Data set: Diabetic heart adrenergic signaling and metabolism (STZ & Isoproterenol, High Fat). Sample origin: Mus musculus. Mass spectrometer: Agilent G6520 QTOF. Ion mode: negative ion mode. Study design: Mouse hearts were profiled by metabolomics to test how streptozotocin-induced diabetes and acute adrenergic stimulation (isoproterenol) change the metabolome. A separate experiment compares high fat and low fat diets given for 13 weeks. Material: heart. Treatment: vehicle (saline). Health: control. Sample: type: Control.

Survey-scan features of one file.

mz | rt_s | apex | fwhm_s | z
248.958 | 717 | 9.2e2 | 17 | -
765.495 | 719 | 8.4e2 | 37 | -
204.901 | 720 | 3.2e3 | 135 | -
172.947 | 721 | 2.5e3 | 68 | -
253.203 | 721 | 8.6e2 | 20 | -
864.539 | 723 | 1.2e3 | 57 | -
352.764 | 723 | 8.2e2 | 10 | -
156.901 | 723 | 8.0e2 | 16 | -
792.542 | 724 | 1.5e3 | 149 | -
247.029 | 724 | 1.5e3 | 18 | -
154.905 | 725 | 1.9e3 | 13 | -
252.052 | 725 | 1.4e3 | 43 | -
280.224 | 726 | 9.6e2 | 10 | -
819.554 | 727 | 9.2e2 | 69 | -
208.060 | 727 | 9.1e2 | 14 | -
181.015 | 728 | 1.4e3 | 14 | -
238.991 | 729 | 9.1e2 | 8 | -
381.068 | 730 | 3.1e3 | 11 | -
233.033 | 730 | 1.3e3 | 11 | -
248.962 | 730 | 9.6e2 | 14 | -
296.802 | 730 | 8.6e2 | 15 | -
172.964 | 731 | 2.8e3 | 4 | -
156.991 | 731 | 2.5e3 | 7 | -
278.042 | 731 | 1.8e3 | 7 | -
863.433 | 731 | 8.0e2 | 13 | 1
241.045 | 733 | 1.3e3 | 12 | -
203.091 | 734 | 3.2e3 | 12 | -
110.891 | 734 | 3.1e3 | 113 | -
791.514 | 734 | 8.7e2 | 43 | -
225.083 | 735 | 1.8e3 | 17 | -
241.048 | 735 | 1.1e3 | 14 | -
264.027 | 736 | 9.3e2 | 10 | -
836.411 | 736 | 8.5e2 | 47 | -
230.830 | 737 | 1.3e3 | 22 | -
862.433 | 737 | 1.3e3 | 91 | -
188.892 | 737 | 1.1e3 | 16 | -
155.035 | 738 | 1.3e3 | 10 | -
165.030 | 738 | 9.3e2 | 4 | -
280.830 | 738 | 8.9e2 | 33 | -
108.894 | 739 | 4.1e3 | 112 | -
154.932 | 739 | 1.7e3 | 31 | -
249.016 | 739 | 9.3e2 | 15 | -
370.736 | 739 | 8.5e2 | 18 | -
216.086 | 740 | 1.3e3 | 19 | -
487.258 | 740 | 8.7e2 | 17 | -
442.116 | 741 | 1.2e3 | 102 | -
196.905 | 741 | 9.9e2 | 17 | -
282.986 | 742 | 1.1e3 | 6 | -
378.088 | 742 | 1.0e3 | 10 | -
443.112 | 743 | 1.7e3 | 49 | -
746.483 | 744 | 3.0e3 | 169 | -
181.017 | 746 | 3.4e3 | 35 | -
230.898 | 746 | 9.3e2 | 71 | -
288.788 | 747 | 9.4e2 | 17 | -
205.070 | 748 | 1.3e3 | 25 | -
219.018 | 748 | 1.2e3 | 26 | -
203.044 | 748 | 9.4e2 | 9 | -
489.251 | 748 | 9.2e2 | 14 | -
410.726 | 748 | 7.9e2 | 35 | -
888.450 | 749 | 8.3e2 | 71 | -
179.045 | 750 | 3.6e3 | 11 | 1
166.007 | 750 | 3.0e3 | 12 | -
146.092 | 750 | 1.2e3 | 12 | -
359.974 | 750 | 1.1e3 | 9 | -
176.032 | 750 | 8.9e2 | 8 | -
324.002 | 750 | 8.8e2 | 10 | -
820.543 | 750 | 8.4e2 | 32 | -
214.858 | 752 | 1.2e3 | 57 | -
416.741 | 752 | 8.9e2 | 38 | -
221.015 | 752 | 8.8e2 | 22 | -
336.795 | 753 | 1.1e3 | 44 | -
94.973 | 753 | 8.7e2 | 42 | -
154.052 | 755 | 8.9e2 | 16 | -
327.216 | 755 | 8.7e2 | 43 | -
286.793 | 755 | 7.9e2 | 58 | -
195.039 | 756 | 2.4e3 | 14 | -
307.051 | 756 | 1.4e3 | 10 | -
114.972 | 756 | 1.3e3 | 79 | -
176.034 | 756 | 8.5e2 | 30 | -
280.829 | 756 | 8.2e2 | 53 | -
374.754 | 756 | 8.0e2 | 12 | -
444.112 | 756 | 8.0e2 | 28 | -
352.766 | 757 | 1.6e3 | 66 | -
260.868 | 757 | 1.5e3 | 11 | -
222.872 | 757 | 1.4e3 | 14 | -
188.925 | 757 | 9.1e2 | 5 | -
426.697 | 757 | 8.0e2 | 20 | -
836.415 | 757 | 7.8e2 | 19 | -
165.029 | 758 | 1.4e3 | 12 | -
280.221 | 758 | 1.2e3 | 44 | -
363.056 | 759 | 1.6e3 | 24 | -
196.906 | 759 | 9.6e2 | 9 | -
288.789 | 759 | 9.3e2 | 31 | -
820.527 | 759 | 9.2e2 | 17 | -
225.086 | 760 | 4.4e3 | 25 | 1
350.770 | 760 | 1.5e3 | 64 | -
112.888 | 760 | 1.0e3 | 70 | -
433.276 | 760 | 1.0e3 | 7 | -
132.930 | 761 | 3.0e3 | 105 | -
180.940 | 761 | 1.1e3 | 81 | -
370.736 | 761 | 1.0e3 | 33 | -
368.738 | 762 | 1.5e3 | 80 | -
294.806 | 763 | 3.4e3 | 95 | -
276.839 | 763 | 2.4e3 | 85 | -
278.833 | 763 | 2.0e3 | 118 | -
441.113 | 764 | 3.2e3 | 116 | -
296.803 | 764 | 1.7e3 | 66 | -
443.111 | 764 | 1.6e3 | 76 | -
334.799 | 764 | 9.5e2 | 5 | -
156.980 | 766 | 3.1e3 | 68 | -
238.847 | 766 | 2.2e3 | 85 | -
292.812 | 766 | 2.2e3 | 68 | -
60.988 | 766 | 1.9e3 | 88 | -
188.893 | 766 | 1.6e3 | 52 | -
896.561 | 766 | 8.5e2 | 41 | -
191.055 | 767 | 1.5e3 | 23 | -
280.220 | 767 | 1.0e3 | 17 | -
304.762 | 767 | 9.5e2 | 15 | -
308.083 | 768 | 2.1e3 | 11 | -
212.862 | 768 | 1.3e3 | 87 | -
405.138 | 768 | 1.0e3 | 41 | -
260.866 | 769 | 1.3e3 | 86 | -
172.989 | 770 | 1.3e3 | 8 | -
334.804 | 770 | 9.0e2 | 37 | -
366.742 | 771 | 1.1e3 | 69 | -
603.936 | 771 | 8.4e2 | 54 | -
358.782 | 772 | 1.9e3 | 84 | -
503.251 | 772 | 8.2e2 | 40 | 1
870.533 | 773 | 1.8e3 | 53 | -
192.945 | 773 | 9.2e2 | 67 | -
249.015 | 773 | 8.1e2 | 12 | -
312.777 | 774 | 1.5e3 | 73 | -
196.912 | 774 | 1.2e3 | 15 | -
327.213 | 774 | 8.7e2 | 52 | -
529.265 | 774 | 8.5e2 | 29 | -
270.832 | 775 | 1.2e3 | 18 | -
405.134 | 775 | 1.1e3 | 5 | -
360.783 | 776 | 8.8e2 | 6 | -
426.697 | 776 | 8.0e2 | 43 | -
337.061 | 777 | 2.5e3 | 9 | -
342.808 | 777 | 1.5e3 | 61 | -
290.072 | 777 | 1.3e3 | 10 | -
172.990 | 777 | 9.9e2 | 8 | -
228.834 | 778 | 1.4e3 | 60 | -
1009.974 | 778 | 8.2e2 | 42 | -
433.275 | 778 | 8.0e2 | 20 | -
432.714 | 779 | 1.0e3 | 74 | -
405.140 | 779 | 1.0e3 | 35 | -
773.490 | 780 | 8.5e2 | 72 | -
222.873 | 781 | 1.5e3 | 87 | -
302.765 | 781 | 9.7e2 | 25 | -
195.039 | 782 | 2.7e3 | 17 | -
310.779 | 782 | 2.4e3 | 78 | -
374.757 | 783 | 1.3e3 | 55 | -
196.910 | 783 | 1.0e3 | 45 | -
249.011 | 783 | 8.8e2 | 8 | -
156.902 | 784 | 1.9e3 | 98 | -
145.049 | 784 | 1.2e3 | 34 | -
304.764 | 784 | 1.0e3 | 11 | -
138.932 | 785 | 4.3e3 | 126 | -
370.732 | 785 | 1.0e3 | 11 | -
176.034 | 786 | 8.5e2 | 21 | -
241.079 | 788 | 9.3e2 | 13 | -
134.928 | 790 | 9.3e2 | 11 | -
470.235 | 791 | 8.6e2 | 97 | -
461.253 | 791 | 8.1e2 | 41 | -
635.184 | 791 | 7.9e2 | 19 | 1
230.832 | 792 | 1.5e3 | 51 | -
286.792 | 793 | 8.5e2 | 19 | -
117.009 | 794 | 1.3e3 | 10 | -
260.102 | 794 | 1.2e3 | 9 | -
241.081 | 794 | 1.2e3 | 15 | -
214.860 | 794 | 8.1e2 | 44 | -
72.964 | 795 | 1.5e3 | 88 | -
443.108 | 795 | 1.5e3 | 11 | -
489.253 | 795 | 1.1e3 | 30 | -
134.923 | 795 | 9.4e2 | 6 | -
515.260 | 795 | 8.4e2 | 67 | -
274.037 | 795 | 8.2e2 | 51 | -
116.027 | 796 | 8.1e2 | 13 | -
188.895 | 800 | 1.3e3 | 32 | -
296.805 | 801 | 1.2e3 | 16 | -
270.834 | 801 | 1.0e3 | 26 | -
282.237 | 803 | 9.1e2 | 166 | -
114.917 | 806 | 1.5e3 | 107 | -
487.260 | 808 | 1.3e3 | 54 | -
228.835 | 810 | 1.4e3 | 26 | -
212.864 | 810 | 1.0e3 | 24 | -
433.274 | 811 | 1.1e3 | 43 | 1
288.792 | 811 | 7.9e2 | 10 | -
489.251 | 812 | 1.0e3 | 10 | -
886.515 | 812 | 9.4e2 | 76 | -
154.905 | 814 | 3.9e3 | 7 | -
280.221 | 815 | 1.1e3 | 91 | -
156.905 | 816 | 1.4e3 | 23 | -
249.010 | 816 | 8.2e2 | 6 | -
114.971 | 818 | 1.1e3 | 23 | -
154.911 | 819 | 4.3e3 | 6 | -
256.219 | 819 | 9.3e2 | 9 | -
958.208 | 821 | 8.6e2 | 13 | -
